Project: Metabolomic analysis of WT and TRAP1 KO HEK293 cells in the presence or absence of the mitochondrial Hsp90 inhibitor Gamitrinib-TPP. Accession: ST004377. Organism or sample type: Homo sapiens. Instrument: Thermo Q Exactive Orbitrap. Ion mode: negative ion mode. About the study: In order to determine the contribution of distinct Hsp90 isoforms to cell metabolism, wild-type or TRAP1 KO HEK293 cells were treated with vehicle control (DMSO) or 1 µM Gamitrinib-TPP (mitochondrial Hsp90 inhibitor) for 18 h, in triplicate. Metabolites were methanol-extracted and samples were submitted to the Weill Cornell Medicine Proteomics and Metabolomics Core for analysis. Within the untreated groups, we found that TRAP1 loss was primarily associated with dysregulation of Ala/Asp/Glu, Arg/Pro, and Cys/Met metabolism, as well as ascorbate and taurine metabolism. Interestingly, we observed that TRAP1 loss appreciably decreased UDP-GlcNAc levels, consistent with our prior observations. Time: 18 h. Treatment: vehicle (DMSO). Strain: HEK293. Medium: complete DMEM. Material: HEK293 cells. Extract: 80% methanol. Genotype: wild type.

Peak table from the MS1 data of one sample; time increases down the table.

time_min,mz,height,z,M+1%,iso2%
12.05,147.020,9.6e4,-,-,-
12.05,169.099,8.8e4,-,-,-
12.05,290.089,8.7e4,-,-,-
12.05,215.047,6.5e4,-,-,-
12.05,274.992,4.5e4,-,-,-
12.05,410.062,4.1e4,-,-,-
12.05,166.054,3.4e4,-,-,-
12.07,162.041,4.0e5,-,-,-
12.07,223.020,3.9e5,-,-,-
12.07,92.975,3.9e5,-,-,-
12.07,222.062,3.3e5,-,-,-
12.07,282.034,2.3e5,-,-,-
12.07,136.991,2.0e5,-,-,-
12.07,215.024,1.9e5,-,-,-
12.07,125.025,1.6e5,-,-,-
12.07,463.094,1.3e5,-,-,-
12.07,490.112,1.2e5,-,-,-
12.07,277.033,1.2e5,-,-,-
12.07,95.976,1.2e5,-,-,-
12.07,365.032,1.0e5,-,-,-
12.07,244.982,9.5e4,-,-,-
12.07,159.030,9.4e4,-,-,-
12.07,547.169,9.2e4,-,-,-
12.07,269.089,8.7e4,-,-,-
12.07,321.080,8.6e4,-,-,-
12.07,284.030,7.2e4,-,-,-
12.07,285.027,5.5e4,-,-,-
12.07,169.087,5.4e4,-,-,-
12.07,438.985,5.3e4,-,-,-
12.07,387.026,5.1e4,-,-,-
12.07,526.128,4.7e4,-,-,-
12.07,330.081,4.6e4,-,-,-
12.07,260.976,4.3e4,-,-,-
12.07,390.102,4.0e4,-,-,-
12.07,355.041,3.8e4,-,-,-
12.07,138.988,2.9e4,-,-,-
12.09,118.051,4.5e5,-,-,-
12.09,242.052,3.4e5,-,-,-
12.09,359.120,3.1e5,-,-,-
12.09,255.233,2.5e5,1,20,-
12.09,154.948,1.9e5,-,-,-
12.09,298.114,1.9e5,-,-,-
12.09,270.102,1.6e5,-,-,-
12.09,221.025,1.5e5,-,-,-
12.09,362.008,7.0e4,-,-,-
12.09,382.052,6.4e4,-,-,-
12.09,266.088,6.0e4,-,-,-
12.09,325.184,4.8e4,-,-,-
12.09,194.046,4.6e4,-,-,-
12.09,180.030,3.7e4,-,-,-
12.09,278.088,3.4e4,-,-,-
12.11,250.031,1.9e5,-,-,-
12.11,286.912,1.7e5,-,-,-
12.11,284.099,1.2e5,-,-,-
12.11,325.126,1.0e5,-,-,-
12.11,293.010,9.4e4,-,-,-
12.11,288.909,8.7e4,-,-,-
12.11,217.019,6.7e4,-,-,-
12.11,332.034,6.1e4,-,-,-
12.11,212.929,4.8e4,-,-,-
12.11,151.051,4.7e4,-,-,-
12.11,295.007,4.7e4,-,-,-
12.11,146.036,3.4e4,-,-,-
12.11,218.006,3.1e4,-,-,-
12.13,233.078,2.0e5,-,-,-
12.13,209.934,2.0e5,-,-,-
12.13,326.109,9.5e4,-,-,-
12.13,227.066,5.4e4,-,-,-
12.13,142.026,5.2e4,-,-,-
12.13,174.992,5.0e4,-,-,-
12.13,345.016,4.1e4,-,-,-
12.15,116.973,4.0e5,-,-,-
12.15,98.967,3.8e5,-,-,-
12.15,133.014,2.7e5,-,-,-
12.15,104.035,2.4e5,-,-,-
12.15,175.025,2.3e5,-,-,-
12.15,320.011,2.2e5,-,-,-
12.15,146.040,2.2e5,-,-,-
12.15,156.999,1.9e5,-,-,-
12.15,131.046,1.3e5,-,-,-
12.15,118.970,1.2e5,-,-,-
12.15,127.051,9.7e4,-,-,-
12.15,204.051,9.6e4,-,-,-
12.15,238.093,8.9e4,-,-,-
12.15,211.932,8.3e4,-,-,-
12.15,162.023,8.0e4,-,-,-
12.15,152.002,7.7e4,-,-,-
12.15,103.004,6.9e4,-,-,-
12.15,132.954,6.5e4,-,-,-
12.15,165.041,6.3e4,-,-,-
12.15,214.049,6.0e4,-,-,-
12.15,128.040,4.4e4,-,-,-
12.15,151.026,4.3e4,-,-,-
12.15,185.155,3.6e4,-,-,-
12.15,329.062,3.2e4,-,-,-
12.17,232.925,2.0e5,-,-,-
12.17,235.954,1.4e5,-,-,-
12.17,258.038,1.4e5,-,-,-
12.17,265.083,1.2e5,-,-,-
12.17,246.981,1.1e5,-,-,-
